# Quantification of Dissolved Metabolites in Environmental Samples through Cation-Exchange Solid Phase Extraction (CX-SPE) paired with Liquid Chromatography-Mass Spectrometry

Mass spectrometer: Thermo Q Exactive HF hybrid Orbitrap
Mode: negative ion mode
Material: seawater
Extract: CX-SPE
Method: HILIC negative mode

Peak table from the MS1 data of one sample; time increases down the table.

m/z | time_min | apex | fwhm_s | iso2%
252.101 | 10.31 | 8.2e4 | 3 | -
215.093 | 10.31 | 8.2e4 | 4 | -
119.060 | 10.31 | 8.1e4 | 8 | -
168.077 | 10.31 | 8.0e4 | 3 | -
220.084 | 10.31 | 7.9e4 | 4 | -
172.051 | 10.31 | 7.8e4 | 4 | -
197.083 | 10.31 | 7.8e4 | 5 | -
185.046 | 10.31 | 7.7e4 | 8 | -
226.010 | 10.31 | 7.7e4 | 7 | -
112.014 | 10.31 | 7.5e4 | 5 | -
142.040 | 10.31 | 7.4e4 | 6 | -
112.039 | 10.31 | 7.4e4 | 6 | -
115.050 | 10.31 | 7.2e4 | 13 | -
151.051 | 10.31 | 7.0e4 | 10 | -
215.056 | 10.31 | 6.9e4 | 9 | -
137.046 | 10.31 | 6.7e4 | 6 | -
239.113 | 10.31 | 6.6e4 | 8 | -
74.961 | 10.31 | 6.5e4 | 71 | -
242.105 | 10.31 | 6.5e4 | 6 | -
98.035 | 10.31 | 6.3e4 | 5 | -
180.077 | 10.31 | 6.3e4 | 8 | -
100.003 | 10.31 | 6.3e4 | 35 | -
199.098 | 10.31 | 6.0e4 | 8 | -
117.045 | 10.31 | 5.1e4 | 5 | -
229.072 | 10.31 | 4.9e4 | 29 | -
259.937 | 10.31 | 4.9e4 | 43 | -
141.030 | 10.31 | 4.9e4 | 6 | -
155.045 | 10.31 | 4.6e4 | 4 | -
560.877 | 10.31 | 4.4e4 | 9 | -
96.008 | 10.33 | 1.2e5 | 8 | -
184.109 | 10.33 | 4.9e4 | 14 | -
177.981 | 10.35 | 9.2e4 | 10 | -
213.010 | 10.35 | 6.0e4 | 13 | -
235.954 | 10.36 | 2.5e5 | 23 | -
97.971 | 10.36 | 4.5e4 | 8 | -
84.990 | 10.38 | 3.8e4 | 33 | -
212.131 | 10.39 | 6.7e4 | 8 | -
107.037 | 10.44 | 4.8e4 | 8 | -
117.045 | 10.44 | 3.7e4 | 15 | -
61.001 | 10.46 | 2.3e5 | 6 | -
167.053 | 10.46 | 9.1e4 | 13 | -
221.023 | 10.46 | 7.7e4 | 9 | -
61.036 | 10.50 | 4.5e4 | 8 | -
165.040 | 10.55 | 9.3e4 | 48 | -
196.064 | 10.55 | 6.5e4 | 16 | -
212.134 | 10.55 | 5.4e4 | 9 | -
223.003 | 10.55 | 4.1e4 | 7 | -
537.213 | 10.57 | 3.7e4 | 11 | -
121.943 | 10.58 | 3.5e4 | 59 | -
117.091 | 10.60 | 4.1e4 | 21 | -
85.028 | 10.62 | 2.5e5 | 18 | -
171.102 | 10.62 | 5.2e4 | 54 | -
61.010 | 10.62 | 4.1e4 | 19 | -
242.105 | 10.63 | 3.7e4 | 9 | -
212.133 | 10.66 | 6.7e4 | 13 | -
130.022 | 10.66 | 5.1e4 | 14 | -
94.997 | 10.66 | 4.9e4 | 50 | -
177.041 | 10.70 | 6.9e4 | 22 | -
167.053 | 10.71 | 8.7e4 | 32 | -
200.002 | 10.71 | 4.5e4 | 10 | -
61.004 | 10.73 | 4.7e4 | 28 | -
188.057 | 10.73 | 3.7e4 | 4 | -
135.044 | 10.76 | 3.9e4 | 20 | -
162.030 | 10.76 | 3.9e4 | 48 | -
155.009 | 10.81 | 1.9e5 | 11 | -
224.093 | 10.83 | 3.5e4 | 15 | -
230.105 | 10.86 | 4.9e4 | 23 | -
155.035 | 10.86 | 4.8e4 | 33 | -
188.093 | 10.86 | 4.4e4 | 16 | -
88.039 | 10.86 | 4.2e4 | 17 | -
132.019 | 10.86 | 3.8e4 | 18 | -
229.072 | 10.86 | 3.8e4 | 7 | -
76.987 | 10.88 | 7.3e4 | 12 | -
174.078 | 10.88 | 5.3e4 | 42 | -
170.027 | 10.88 | 4.0e4 | 24 | -
196.054 | 10.89 | 5.6e4 | 11 | -
158.016 | 10.89 | 3.6e4 | 19 | -
180.926 | 10.91 | 3.7e4 | 41 | -
203.056 | 10.91 | 3.6e4 | 23 | -
138.019 | 10.92 | 1.5e5 | 138 | -
144.975 | 10.92 | 1.3e5 | 83 | -
227.106 | 10.92 | 7.1e4 | 16 | -
116.006 | 10.94 | 6.8e4 | 16 | -
215.010 | 10.94 | 4.6e4 | 56 | -
364.889 | 10.94 | 3.9e4 | 11 | -
169.052 | 10.94 | 3.6e4 | 13 | -
312.012 | 10.96 | 1.4e5 | 192 | -
61.998 | 10.96 | 8.0e4 | 27 | -
212.018 | 10.96 | 7.8e4 | 62 | -
211.277 | 10.96 | 6.8e4 | 32 | -
212.877 | 10.96 | 6.8e4 | 24 | -
205.072 | 10.96 | 6.2e4 | 26 | -
258.922 | 10.96 | 4.1e4 | 76 | -
94.740 | 10.96 | 3.5e4 | 60 | -
94.029 | 10.97 | 1.2e5 | 86 | -
61.036 | 10.97 | 7.6e4 | 14 | -
268.902 | 10.99 | 4.6e4 | 73 | -
237.089 | 11.00 | 3.9e4 | 23 | -
170.046 | 11.00 | 3.6e4 | 35 | -
193.073 | 11.02 | 4.4e4 | 23 | -
200.057 | 11.02 | 3.6e4 | 33 | -
117.045 | 11.02 | 3.5e4 | 20 | -
104.024 | 11.04 | 6.0e4 | 10 | -
142.040 | 11.04 | 4.6e4 | 27 | -
113.060 | 11.04 | 3.8e4 | 20 | -
246.898 | 11.04 | 3.6e4 | 26 | -
118.951 | 11.04 | 3.5e4 | 24 | -
65.997 | 11.05 | 2.0e5 | 11 | -
138.066 | 11.05 | 1.6e5 | 29 | -
149.046 | 11.05 | 1.5e5 | 14 | -
152.046 | 11.05 | 9.0e4 | 14 | -
61.027 | 11.05 | 7.5e4 | 15 | -
178.062 | 11.05 | 6.1e4 | 20 | -
162.078 | 11.05 | 5.5e4 | 16 | -
93.045 | 11.05 | 5.5e4 | 46 | -
148.062 | 11.05 | 4.5e4 | 13 | -
113.023 | 11.05 | 4.3e4 | 35 | -
182.047 | 11.05 | 4.1e4 | 14 | -
82.960 | 11.05 | 4.1e4 | 25 | -
116.034 | 11.05 | 4.1e4 | 55 | -
135.019 | 11.05 | 4.1e4 | 24 | -
199.073 | 11.05 | 4.0e4 | 21 | -
125.071 | 11.05 | 3.9e4 | 10 | -
310.878 | 11.05 | 3.9e4 | 26 | -
126.030 | 11.05 | 3.9e4 | 31 | -
61.116 | 11.07 | 2.2e5 | 25 | -
114.004 | 11.07 | 1.1e5 | 9 | -
267.073 | 11.07 | 6.6e4 | 46 | -
214.080 | 11.08 | 2.7e5 | 101 | -
229.018 | 11.08 | 1.5e5 | 9 | -
154.087 | 11.08 | 3.5e4 | 64 | -
199.007 | 11.10 | 6.1e4 | 19 | -
84.027 | 11.10 | 5.0e4 | 27 | -
94.040 | 11.10 | 3.7e4 | 17 | -
135.035 | 11.10 | 3.6e4 | 12 | -
215.093 | 11.10 | 3.5e4 | 12 | -
400.869 | 11.12 | 4.1e4 | 26 | -
184.020 | 11.12 | 3.5e4 | 6 | -
111.055 | 11.13 | 2.0e5 | 33 | -
134.071 | 11.13 | 1.0e5 | 29 | -
69.008 | 11.13 | 7.6e4 | 23 | -
110.043 | 11.13 | 7.6e4 | 16 | -
76.003 | 11.13 | 6.6e4 | 14 | -
160.062 | 11.13 | 6.4e4 | 5 | -
158.072 | 11.13 | 5.4e4 | 32 | -
193.073 | 11.13 | 5.2e4 | 7 | -
204.089 | 11.13 | 5.2e4 | 46 | -
176.082 | 11.13 | 4.9e4 | 19 | -
180.077 | 11.13 | 4.0e4 | 40 | -
158.035 | 11.13 | 3.9e4 | 32 | -
122.071 | 11.13 | 3.9e4 | 26 | -
110.035 | 11.15 | 2.4e5 | 28 | -
66.009 | 11.15 | 2.0e5 | 12 | -
147.067 | 11.15 | 1.8e5 | 7 | -
90.009 | 11.15 | 1.4e5 | 6 | -
202.073 | 11.15 | 1.0e5 | 5 | -
160.051 | 11.15 | 1.0e5 | 17 | -
146.035 | 11.15 | 9.7e4 | 5 | -
116.024 | 11.15 | 9.5e4 | 6 | -
89.013 | 11.15 | 9.2e4 | 5 | -
127.050 | 11.15 | 7.3e4 | 37 | -
227.107 | 11.15 | 7.0e4 | 20 | -
188.057 | 11.15 | 5.6e4 | 25 | -
115.014 | 11.15 | 3.9e4 | 18 | -
227.093 | 11.15 | 3.9e4 | 27 | -
203.056 | 11.15 | 3.8e4 | 40 | -
428.851 | 11.15 | 3.8e4 | 18 | -
162.030 | 11.15 | 3.7e4 | 20 | -
92.927 | 11.15 | 3.6e4 | 39 | -
200.986 | 11.16 | 6.8e4 | 22 | -
107.037 | 11.16 | 4.4e4 | 10 | -
297.154 | 11.16 | 3.9e4 | 53 | -
212.133 | 11.18 | 6.4e4 | 7 | -
417.976 | 11.18 | 5.3e4 | 10 | -
215.010 | 11.18 | 3.9e4 | 17 | -
74.961 | 11.20 | 4.3e4 | 8 | -
196.064 | 11.20 | 3.7e4 | 38 | -
146.045 | 11.20 | 3.6e4 | 19 | -
129.018 | 11.21 | 3.7e4 | 27 | -
190.991 | 11.25 | 1.2e5 | 16 | -
293.891 | 11.25 | 3.7e4 | 8 | -
63.991 | 11.26 | 7.6e4 | 6 | -
119.946 | 11.28 | 8.7e4 | 19 | -
78.973 | 11.30 | 5.8e4 | 80 | -
101.980 | 11.30 | 5.5e4 | 17 | -
560.877 | 11.30 | 4.1e4 | 32 | -
61.010 | 11.30 | 3.6e4 | 16 | -
400.868 | 11.31 | 4.3e4 | 14 | -
99.044 | 11.31 | 3.8e4 | 13 | -
114.935 | 11.33 | 9.4e4 | 11 | -
212.017 | 11.33 | 5.9e4 | 15 | -
74.961 | 11.36 | 3.7e4 | 6 | -
215.997 | 11.38 | 6.1e4 | 20 | -
84.990 | 11.38 | 3.6e4 | 78 | -
212.131 | 11.39 | 7.8e4 | 77 | -
155.946 | 11.41 | 2.7e5 | 120 | -
233.924 | 11.41 | 1.7e5 | 102 | -
350.045 | 11.41 | 5.2e4 | 25 | -
395.005 | 11.41 | 4.7e4 | 21 | -
237.090 | 11.41 | 4.0e4 | 24 | -
